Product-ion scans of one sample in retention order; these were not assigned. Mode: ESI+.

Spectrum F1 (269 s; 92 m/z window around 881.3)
data <- data.frame(Mz = c(666.5753, 670.6069, 693.7690, 708.7041, 737.6965, 849.3515, 880.4084, 893.4139, 905.4952, 929.4741),
  relInt = c(6328, 6982, 8071, 6523, 6655, 10000, 7271, 7324, 6636, 8965))

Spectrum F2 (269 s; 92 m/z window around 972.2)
data <- data.frame(Mz = c(653.8320, 708.5994, 760.5512, 764.6602, 825.5927, 829.5600, 890.5572, 929.4781, 930.4889, 960.4597),
  relInt = c(9253, 6670, 5757, 6157, 10000, 8018, 6646, 5942, 7642, 8198))

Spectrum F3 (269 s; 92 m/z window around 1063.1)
data <- data.frame(Mz = c(752.5244, 805.4464, 805.5460, 809.4127, 809.6212, 866.4711, 868.1648, 877.5605, 878.6093, 903.5000),
  relInt = c(7197, 6382, 8511, 6396, 9067, 7725, 6626, 7773, 10000, 9014))

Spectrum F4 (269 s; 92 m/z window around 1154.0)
data <- data.frame(Mz = c(168.0608, 641.4092, 792.3944, 849.4842, 861.6288, 942.6130, 952.9723, 1079.4830, 1133.0231, 1133.5419),
  relInt = c(3127, 3762, 4180, 7031, 4087, 5698, 5156, 5488, 6250, 10000))

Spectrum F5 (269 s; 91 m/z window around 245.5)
data <- data.frame(Mz = c(149.0211, 182.9592, 205.0831, 207.0287, 217.1062, 223.0628, 223.9844, 267.0620, 279.1567, 281.0531),
  relInt = c(3145, 3547, 2847, 4854, 3057, 10000, 3237, 6201, 4436, 4961))

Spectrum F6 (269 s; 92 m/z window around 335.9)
data <- data.frame(Mz = c(281.0481, 282.0500, 283.0444, 297.0806, 298.0777, 299.0652, 301.1379, 308.0864, 312.0044, 352.6807),
  relInt = c(10000, 2445, 1686, 7686, 2374, 2529, 2052, 1371, 1344, 2927))

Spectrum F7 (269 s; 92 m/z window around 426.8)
data <- data.frame(Mz = c(187.1417, 215.1363, 390.2284, 406.2214, 427.1595, 430.2249, 430.5570, 430.8920, 537.7632, 538.2643),
  relInt = c(4368, 2295, 6157, 2598, 2151, 6675, 4177, 2101, 10000, 5278))

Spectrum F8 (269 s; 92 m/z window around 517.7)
data <- data.frame(Mz = c(441.7996, 442.7993, 445.7951, 488.2650, 505.2360, 506.2651, 537.7593, 542.2899, 560.2971, 561.3059),
  relInt = c(6978, 3777, 3586, 3259, 4944, 1766, 2988, 1921, 10000, 2727))

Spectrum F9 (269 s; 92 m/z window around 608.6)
data <- data.frame(Mz = c(528.2767, 537.7640, 623.2850, 624.2789, 644.8275, 644.8558, 645.3333, 645.8361, 647.3318, 1074.5148),
  relInt = c(2083, 2808, 8057, 1796, 10000, 3394, 5361, 3022, 3958, 3940))

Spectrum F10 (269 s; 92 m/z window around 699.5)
data <- data.frame(Mz = c(609.7280, 625.2646, 669.3089, 671.7446, 687.3291, 704.3527, 705.3482, 726.3236, 1074.5095, 1075.5172),
  relInt = c(1213, 1427, 2051, 1232, 1329, 10000, 3181, 1196, 1247, 1144))

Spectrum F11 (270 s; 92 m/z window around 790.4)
data <- data.frame(Mz = c(641.3577, 707.3110, 769.4106, 893.4263, 894.4109, 1022.4771, 1023.4774, 1028.5135, 1115.5282, 1116.4946),
  relInt = c(4370, 10000, 6470, 9985, 4785, 3738, 3574, 3557, 2883, 3193))

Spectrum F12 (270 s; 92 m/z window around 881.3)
data <- data.frame(Mz = c(126.0567, 138.0527, 366.1385, 651.5660, 718.5443, 719.7457, 749.6473, 766.3890, 784.4483, 929.4649),
  relInt = c(5156, 5010, 7529, 7812, 5859, 5278, 6587, 4844, 4900, 10000))

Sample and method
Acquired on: TripleTOF 6600
